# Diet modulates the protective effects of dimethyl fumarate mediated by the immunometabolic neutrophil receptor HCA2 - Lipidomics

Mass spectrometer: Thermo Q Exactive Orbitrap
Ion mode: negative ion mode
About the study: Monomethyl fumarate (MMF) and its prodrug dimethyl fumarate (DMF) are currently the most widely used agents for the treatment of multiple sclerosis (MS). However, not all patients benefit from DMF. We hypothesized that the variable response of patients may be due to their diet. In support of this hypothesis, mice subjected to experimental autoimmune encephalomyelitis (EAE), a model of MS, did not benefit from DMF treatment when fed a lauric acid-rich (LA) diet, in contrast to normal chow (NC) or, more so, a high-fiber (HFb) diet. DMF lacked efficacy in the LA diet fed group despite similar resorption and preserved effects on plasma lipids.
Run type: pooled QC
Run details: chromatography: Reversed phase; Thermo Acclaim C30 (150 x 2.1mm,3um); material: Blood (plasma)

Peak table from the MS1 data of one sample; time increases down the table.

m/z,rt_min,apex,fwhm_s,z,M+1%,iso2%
520.911,5.79,1.8e5,108,-,-,-
378.154,5.79,1.7e5,16,-,-,-
315.042,5.84,4.3e5,13,-,-,-
293.176,5.84,3.4e5,11,-,-,-
590.420,5.84,3.0e5,11,-,-,-
361.164,5.84,2.6e5,16,-,-,-
325.185,5.84,2.5e5,17,-,-,-
572.436,5.84,2.4e5,13,-,-,-
588.899,5.84,2.3e5,104,-,-,-
547.958,5.84,1.3e5,23,-,-,-
300.005,5.84,1.3e5,17,-,-,-
590.447,5.89,4.4e5,26,1,28,-
624.426,5.93,7.2e5,14,1,37,9
564.405,5.93,6.4e5,10,1,28,-
896.377,5.93,5.1e4,13,-,-,-
339.327,5.93,4.6e4,11,-,-,-
866.509,5.93,4.5e4,10,-,-,-
720.484,5.98,2.0e5,13,-,-,-
692.414,5.98,1.1e5,11,1,36,-
619.423,5.98,1.0e5,10,-,-,-
760.401,5.98,9.8e4,11,-,-,-
660.463,5.98,6.9e4,11,-,-,-
964.364,5.98,6.2e4,11,-,-,-
860.569,5.98,4.0e4,12,-,-,-
770.500,6.02,1.4e5,12,1,40,11
1259.713,6.02,5.6e4,11,1,58,-
901.548,6.02,5.1e4,10,-,-,-
1032.352,6.02,3.6e4,13,-,-,-
1368.766,6.05,2.2e5,14,1,74,28
642.497,6.05,6.8e4,9,1,49,-
688.503,6.05,6.4e4,9,1,31,-
786.510,6.05,5.8e4,22,1,49,-
1436.754,6.05,4.7e4,9,-,-,-
594.394,6.05,4.7e4,13,-,-,-
847.595,6.05,3.7e4,12,-,-,-
602.447,6.08,4.7e5,14,1,36,-
536.389,6.08,2.9e5,14,1,34,6
490.358,6.08,1.0e5,8,1,31,-
604.377,6.08,8.1e4,11,1,37,-
670.902,6.08,5.2e4,55,-,-,-
606.385,6.08,4.0e4,11,-,-,-
655.423,6.10,1.1e5,11,1,41,-
572.436,6.10,8.3e4,11,-,-,-
866.556,6.10,7.4e4,22,1,64,-
573.456,6.10,6.7e4,12,-,-,-
806.563,6.10,6.5e4,9,1,54,-
778.533,6.10,5.1e4,9,1,55,-
628.424,6.10,4.5e4,11,-,-,-
740.352,6.10,3.6e4,8,-,-,-
590.447,6.13,4.0e5,9,1,35,5
842.558,6.13,2.0e5,15,1,48,-
640.370,6.13,5.1e4,9,1,29,-
633.500,6.15,7.6e4,13,1,41,-
691.458,6.15,5.7e4,10,1,31,-
746.500,6.19,7.0e5,14,1,48,11
780.547,6.19,4.5e5,10,1,55,15
686.478,6.19,1.6e5,14,1,47,-
693.521,6.19,1.3e5,12,1,37,-
841.504,6.19,1.1e5,13,1,49,15
848.535,6.19,8.8e4,10,1,42,-
814.488,6.19,8.4e4,12,1,46,-
1550.845,6.19,7.2e4,10,1,73,-
882.476,6.19,6.6e4,12,1,46,-
916.523,6.19,3.8e4,12,-,-,-
950.463,6.22,4.9e4,12,-,-,-
1018.450,6.22,3.9e4,12,1,74,-
1086.438,6.22,3.6e4,14,-,-,-
605.408,6.22,3.6e4,14,-,-,-
1154.423,6.22,3.3e4,10,-,-,-
579.391,6.26,3.6e5,10,1,42,8
705.520,6.26,3.0e5,8,1,41,-
753.457,6.26,2.4e5,8,1,37,-
645.499,6.26,1.8e5,12,1,45,-
601.374,6.26,1.1e5,8,1,32,-
808.426,6.26,5.6e4,9,-,-,-
773.509,6.26,5.3e4,10,-,-,-
820.571,6.26,5.2e4,14,1,34,-
677.525,6.26,4.4e4,10,-,-,-
909.486,6.26,3.7e4,16,-,-,-
876.414,6.26,3.7e4,9,-,-,-
647.379,6.26,3.6e4,10,-,-,-
1045.462,6.26,3.6e4,11,-,-,-
669.361,6.26,3.4e4,8,-,-,-
762.509,6.30,1.4e5,14,-,-,-
1339.706,6.30,1.0e5,10,-,-,-
672.451,6.30,7.1e4,12,-,-,-
737.546,6.30,6.6e4,17,-,-,-
818.558,6.30,6.4e4,22,-,-,-
1135.707,6.30,5.3e4,20,1,66,-
1737.934,6.30,3.7e4,10,-,-,-
743.537,6.30,3.5e4,24,1,48,-
1004.191,6.30,3.3e4,9,1,74,-
586.452,6.33,1.0e5,21,1,39,-
769.553,6.33,5.5e4,11,1,53,-
1394.780,6.33,5.3e4,8,1,58,-
949.523,6.33,3.6e4,21,1,64,-
776.501,6.33,3.3e4,9,-,-,-
704.533,6.36,7.9e5,11,1,36,9
750.537,6.36,7.6e5,11,1,48,14
607.423,6.36,2.2e5,11,1,42,-
818.522,6.36,1.2e5,8,1,40,-
780.477,6.36,9.8e4,15,-,-,-
597.394,6.36,5.3e4,11,-,-,-
767.529,6.36,4.9e4,18,-,-,-
886.512,6.36,4.5e4,9,-,-,-
919.461,6.36,4.3e4,18,2,107,-
551.409,6.36,4.0e4,28,-,-,-
954.498,6.36,3.8e4,8,-,-,-
1534.849,6.39,2.8e5,10,1,91,34
817.504,6.39,2.0e5,15,-,-,-
740.511,6.39,2.0e5,11,1,35,29
911.462,6.39,1.0e5,10,2,96,-
1602.834,6.39,7.2e4,11,1,65,36
724.874,6.39,6.8e4,62,-,-,-
1356.766,6.43,5.3e5,11,1,67,33
1119.716,6.43,3.6e5,10,1,75,29
619.423,6.43,1.2e5,10,1,38,-
623.451,6.43,8.5e4,12,-,-,-
1234.743,6.43,6.6e4,7,1,75,-
637.434,6.43,5.6e4,9,-,-,-
1670.826,6.43,4.2e4,9,-,-,-
885.492,6.43,3.8e4,12,-,-,-
662.465,6.43,3.8e4,9,-,-,-
658.446,6.43,3.4e4,7,-,-,-
555.464,6.45,3.2e5,15,1,39,8
735.531,6.45,3.0e5,11,1,34,-
779.473,6.45,2.0e5,15,-,-,-
1424.754,6.45,1.2e5,11,1,62,-
1133.694,6.45,1.1e5,12,1,92,-
675.509,6.45,1.1e5,10,1,67,-
656.886,6.45,1.1e5,62,-,-,-
903.466,6.45,1.0e5,11,2,63,-
602.914,6.45,7.5e4,62,-,-,-
803.519,6.45,5.8e4,10,1,68,-
1492.743,6.45,4.6e4,7,-,-,-
646.858,6.45,4.3e4,59,-,-,-
860.850,6.45,3.3e4,43,-,-,-
616.463,6.48,4.5e5,10,1,43,-
829.489,6.48,4.5e5,9,1,45,-
925.523,6.48,1.9e5,14,1,57,20
782.500,6.48,1.2e5,10,1,61,-
1323.710,6.48,1.1e5,9,1,56,-
796.515,6.48,8.6e4,17,1,61,-
876.482,6.48,5.9e4,11,1,81,-
947.505,6.48,5.2e4,14,-,-,-
871.506,6.48,5.1e4,10,-,-,-
897.477,6.48,4.9e4,10,1,71,-
873.514,6.48,4.5e4,9,-,-,-
854.500,6.50,3.8e5,9,-,-,-
1388.791,6.50,2.2e5,11,1,70,35
738.510,6.50,1.5e5,10,1,49,-
846.403,6.50,1.3e5,11,1,40,-
982.378,6.50,6.8e4,11,-,-,-
1050.365,6.50,6.3e4,9,-,-,-
1269.733,6.50,6.1e4,9,1,74,-
944.470,6.50,5.4e4,10,-,-,-
731.536,6.50,5.1e4,10,1,58,-
1012.456,6.50,5.1e4,9,-,-,-
891.683,6.50,5.1e4,10,-,-,-
538.404,6.50,5.0e4,12,-,-,-
1081.665,6.50,5.0e4,7,-,-,-
1337.721,6.50,4.9e4,9,-,-,-
1456.778,6.50,4.7e4,7,-,-,-
804.482,6.50,4.6e4,10,-,-,-
768.385,6.50,3.3e4,10,-,-,-
642.440,6.54,2.5e5,11,1,46,-
778.415,6.54,1.1e5,11,1,51,-
710.427,6.54,1.1e5,11,1,48,-
577.451,6.54,9.1e4,11,1,31,-
659.430,6.54,8.5e4,11,1,65,-
844.571,6.54,8.0e4,17,-,-,-
766.526,6.54,5.7e4,11,-,-,-
632.411,6.54,4.0e4,14,-,-,-
857.518,6.57,1.5e5,16,1,50,-
914.390,6.57,7.7e4,11,1,50,-
612.468,6.57,3.7e4,9,-,-,-
665.441,6.60,4.5e4,11,-,-,-
805.489,6.62,2.2e5,11,1,48,-
688.538,6.62,2.2e5,9,1,41,-
793.504,6.62,1.9e5,17,1,49,12
872.547,6.62,1.9e5,17,1,56,18
578.420,6.62,1.3e5,13,1,36,-
724.515,6.62,6.6e4,8,1,36,34
636.462,6.62,5.8e4,17,1,40,-
873.476,6.62,4.3e4,18,-,-,-
802.531,6.62,3.7e4,6,-,-,-
638.442,6.65,1.6e5,13,1,33,12
734.544,6.65,1.5e5,9,1,33,-
474.363,6.65,1.1e5,8,1,29,-
829.534,6.65,9.4e4,15,1,42,-
867.520,6.65,6.7e4,17,-,-,-
578.870,6.65,4.9e4,62,-,-,-
965.510,6.65,4.8e4,10,-,-,-
812.524,6.65,4.1e4,9,-,-,-
792.862,6.65,4.0e4,53,-,-,-
778.533,6.65,3.6e4,8,-,-,-
761.547,6.67,4.9e5,10,1,41,12
701.525,6.67,1.5e5,10,1,49,-
1470.812,6.67,1.5e5,11,1,93,42
905.521,6.67,1.1e5,10,1,52,21
520.378,6.67,7.9e4,9,1,24,-
897.522,6.67,5.7e4,11,1,55,-
479.411,6.67,5.0e4,48,1,31,-
1033.497,6.67,3.8e4,9,1,63,-
830.637,6.67,3.7e4,8,-,-,-
686.466,6.70,9.8e4,9,-,-,-
846.530,6.70,6.2e4,17,1,57,-
822.441,6.70,4.4e4,12,-,-,-
958.418,6.70,4.2e4,6,-,-,-
601.471,6.70,3.8e4,10,-,-,-
1259.749,6.73,9.8e4,10,1,76,30
1373.740,6.73,9.5e4,10,1,65,-
610.446,6.73,6.5e4,16,1,51,-
1509.717,6.73,3.4e4,8,-,-,-
1305.755,6.76,3.2e5,10,1,66,29
529.427,6.76,1.3e5,21,1,36,-
550.425,6.76,6.7e4,17,1,38,-
1441.729,6.76,6.6e4,9,-,-,-
1444.800,6.76,6.5e4,9,1,99,-
452.923,6.76,5.7e4,65,-,-,-
714.845,6.76,4.0e4,52,-,-,-
510.882,6.76,3.7e4,60,-,-,-
548.410,6.76,3.4e4,10,-,-,-
922.562,6.78,2.7e5,13,1,52,25
901.546,6.78,8.9e4,13,1,73,-
1321.695,6.78,6.7e4,7,-,-,-
990.548,6.78,4.9e4,7,1,70,-
1056.443,6.78,4.5e4,7,1,90,-
1447.813,6.78,4.3e4,9,-,-,-
845.579,6.78,3.9e4,13,-,-,-
712.493,6.78,3.7e4,31,-,-,-
665.428,6.78,3.6e4,7,-,-,-
830.499,6.82,6.5e5,15,1,76,-
852.481,6.82,1.4e5,11,1,45,-
730.510,6.82,1.2e5,9,1,53,-
920.468,6.82,1.2e5,11,1,46,-
687.469,6.82,8.9e4,11,-,-,-
988.456,6.82,7.3e4,7,1,54,-
1124.432,6.82,4.5e4,7,-,-,-
837.491,6.82,3.7e4,10,-,-,-
504.413,6.82,3.3e4,42,-,-,-
621.437,6.85,6.5e5,11,1,44,9
616.462,6.85,3.4e5,14,-,-,-
772.514,6.85,1.9e5,21,1,48,-
769.503,6.85,1.7e5,18,1,68,-
611.408,6.85,1.1e5,8,1,34,-
796.524,6.85,7.0e4,11,-,-,-
1184.695,6.85,5.1e4,9,-,-,-
869.575,6.85,4.8e4,11,-,-,-
913.468,6.88,1.4e5,17,1,41,45
1263.433,6.88,1.3e5,9,1,56,-
815.629,6.88,1.3e5,14,-,-,-
1141.476,6.88,9.2e4,9,-,-,-
833.511,6.88,8.7e4,13,-,-,-
846.587,6.88,8.4e4,40,1,53,37
665.464,6.88,6.9e4,8,-,-,-
868.515,6.88,6.1e4,8,-,-,-
780.546,6.88,5.5e4,6,-,-,-
1324.454,6.88,4.0e4,6,-,-,-
316.948,6.88,3.6e4,47,-,-,-
923.497,6.91,7.6e5,12,1,56,14
991.485,6.91,6.1e5,12,1,48,14
1059.472,6.91,4.5e5,12,1,49,-
1127.459,6.91,4.1e5,12,-,-,-
686.521,6.91,3.9e5,10,1,44,-
890.518,6.91,3.1e5,13,1,43,-
762.507,6.91,2.7e5,13,1,49,-
816.541,6.91,2.4e5,20,-,-,-
1195.447,6.91,2.2e5,12,1,63,-
732.527,6.91,2.0e5,13,-,-,-
1532.831,6.91,1.5e5,12,1,72,-
843.518,6.91,1.4e5,11,1,53,-
1026.492,6.91,1.3e5,10,-,-,-
818.499,6.91,1.2e5,20,1,62,-
1073.487,6.91,1.2e5,7,-,-,-
709.505,6.91,1.2e5,10,-,-,-
1049.443,6.91,1.1e5,9,-,-,-
940.486,6.91,1.1e5,27,-,-,-
981.456,6.91,9.9e4,12,-,-,-
777.494,6.91,9.5e4,9,-,-,-
1005.500,6.91,9.3e4,12,1,64,-
801.538,6.91,7.7e4,12,-,-,-
1117.430,6.91,7.4e4,9,-,-,-
884.534,6.91,7.4e4,43,-,-,-
733.552,6.91,6.3e4,9,-,-,-
586.450,6.91,5.2e4,22,-,-,-
1516.836,6.97,5.0e5,14,1,96,-
604.462,6.97,4.2e5,13,1,37,-
968.514,6.97,2.9e5,12,-,-,-
1289.756,6.97,2.7e5,11,-,-,-
1472.826,6.97,2.1e5,12,-,-,-
958.504,6.97,1.9e5,13,1,50,-
818.553,6.97,8.9e4,10,-,-,-
900.526,7.02,3.7e5,12,-,-,-
926.461,7.02,3.0e5,14,1,46,-
1254.764,7.02,2.9e5,11,-,-,-
1190.758,7.02,2.8e5,14,-,-,-
652.456,7.02,2.4e5,14,-,-,-
806.497,7.02,2.2e5,14,1,38,-
1062.435,7.02,1.3e5,17,-,-,-
866.555,7.02,8.6e4,25,-,-,-
870.586,7.02,7.0e4,26,-,-,-
482.429,7.02,5.8e4,28,-,-,-
1191.771,7.06,8.0e5,11,1,62,-
1506.752,7.06,7.1e5,14,1,96,40
969.610,7.06,6.0e5,11,1,58,-
790.485,7.06,5.5e5,18,1,45,-
966.548,7.06,5.3e5,11,1,58,-
1034.536,7.06,3.9e5,11,1,39,-
858.474,7.06,2.9e5,18,1,63,-
1574.738,7.06,2.5e5,8,-,-,-
1189.756,7.06,2.3e5,14,-,-,-
994.448,7.06,1.8e5,20,-,-,-
592.435,7.06,1.6e5,14,-,-,-
792.539,7.06,1.2e5,20,-,-,-
1265.982,7.06,7.9e4,21,-,-,-
531.441,7.06,6.9e4,38,-,-,-
749.545,7.11,7.4e5,11,1,52,-
619.480,7.11,5.1e5,11,-,-,-
916.533,7.11,4.4e5,21,1,61,-
689.523,7.11,3.4e5,9,1,32,-
1354.782,7.11,2.4e5,9,1,50,-
1052.507,7.11,2.3e5,25,1,62,-
817.540,7.11,1.8e5,22,-,-,-
1132.755,7.11,1.7e5,11,-,-,-
1102.523,7.11,1.5e5,14,-,-,-
1120.494,7.11,1.2e5,29,1,90,-
790.531,7.11,9.1e4,33,-,-,-
1188.481,7.11,8.4e4,27,1,68,-
949.512,7.15,7.4e5,14,1,52,-
1017.499,7.15,5.0e5,16,1,51,-
984.520,7.15,2.7e5,21,1,64,-
1514.088,7.15,2.7e5,11,-,-,-
1153.474,7.15,2.2e5,16,1,79,-
842.555,7.15,2.0e5,23,-,-,-
1447.104,7.15,2.0e5,8,-,-,-
735.521,7.15,1.9e5,8,1,68,48
819.517,7.15,1.8e5,24,-,-,-
843.503,7.15,1.6e5,11,-,-,-
803.508,7.15,1.2e5,16,1,51,-
919.550,7.15,1.2e5,8,-,-,-
600.466,7.15,1.1e5,22,-,-,-
871.496,7.15,1.1e5,11,-,-,-
1044.546,7.15,1.1e5,8,-,-,-
686.479,7.15,1.0e5,11,-,-,-
789.577,7.15,9.6e4,11,-,-,-
618.452,7.15,4.6e4,16,-,-,-
1167.700,7.21,9.1e5,10,1,67,28
688.492,7.21,8.7e5,16,1,48,-
816.501,7.21,3.2e5,13,-,-,-
844.513,7.21,3.2e5,13,1,51,-
1085.486,7.21,3.1e5,13,1,56,-
884.489,7.21,2.0e5,13,-,-,-
1235.687,7.21,1.9e5,10,-,-,-
763.561,7.21,1.3e5,13,-,-,-
939.484,7.21,1.2e5,16,-,-,-
1704.043,7.21,8.8e4,10,-,-,-
1474.826,7.25,7.4e5,10,1,73,31
1151.705,7.25,6.9e5,10,1,53,-
794.498,7.25,3.1e5,13,1,36,-
645.510,7.25,2.3e5,10,-,-,-
952.476,7.25,1.3e5,13,-,-,-
963.528,7.25,7.2e4,25,-,-,-
866.517,7.29,7.5e5,16,1,51,-
670.526,7.29,7.2e5,13,1,37,-
716.534,7.29,5.2e5,10,-,-,-
934.504,7.29,5.1e5,13,1,56,-
1002.492,7.29,4.3e5,10,1,50,-
1396.794,7.29,2.8e5,16,1,82,38
1127.706,7.29,2.7e5,10,1,68,-
1081.699,7.29,2.6e5,10,1,58,-
1070.479,7.29,2.6e5,13,1,67,-
630.477,7.29,2.2e5,13,-,-,-
1138.466,7.29,2.0e5,10,-,-,-
1287.742,7.29,2.0e5,10,1,64,-
1206.455,7.29,1.6e5,13,-,-,-
1221.460,7.29,1.2e5,28,-,-,-
869.524,7.29,1.1e5,34,1,69,-
873.671,7.33,1.2e5,14,-,-,-
520.910,7.33,5.4e4,16,-,-,-
588.898,7.33,5.2e4,10,-,-,-
846.533,7.33,5.1e4,14,-,-,-
818.556,7.37,6.1e5,17,1,45,19
760.492,7.37,4.4e5,17,1,45,22
810.506,7.37,1.9e5,11,-,-,-
1697.081,7.37,9.0e4,17,-,-,-
1350.472,7.37,7.5e4,14,-,-,-
719.486,7.37,6.2e4,13,-,-,-
927.536,7.37,6.1e4,15,-,-,-
592.435,7.42,9.3e5,15,1,38,-
1078.523,7.42,6.6e5,14,1,73,18
1654.108,7.42,3.5e5,9,1,93,-
1146.510,7.42,3.5e5,17,1,64,-
481.426,7.42,2.5e5,21,-,-,-
888.576,7.42,2.5e5,12,1,43,-
1164.482,7.42,2.2e5,17,-,-,-
1791.087,7.42,2.0e5,18,-,-,-
1214.497,7.42,2.0e5,17,1,71,-
1723.097,7.42,1.8e5,12,-,-,-
864.532,7.42,1.8e5,17,1,87,-
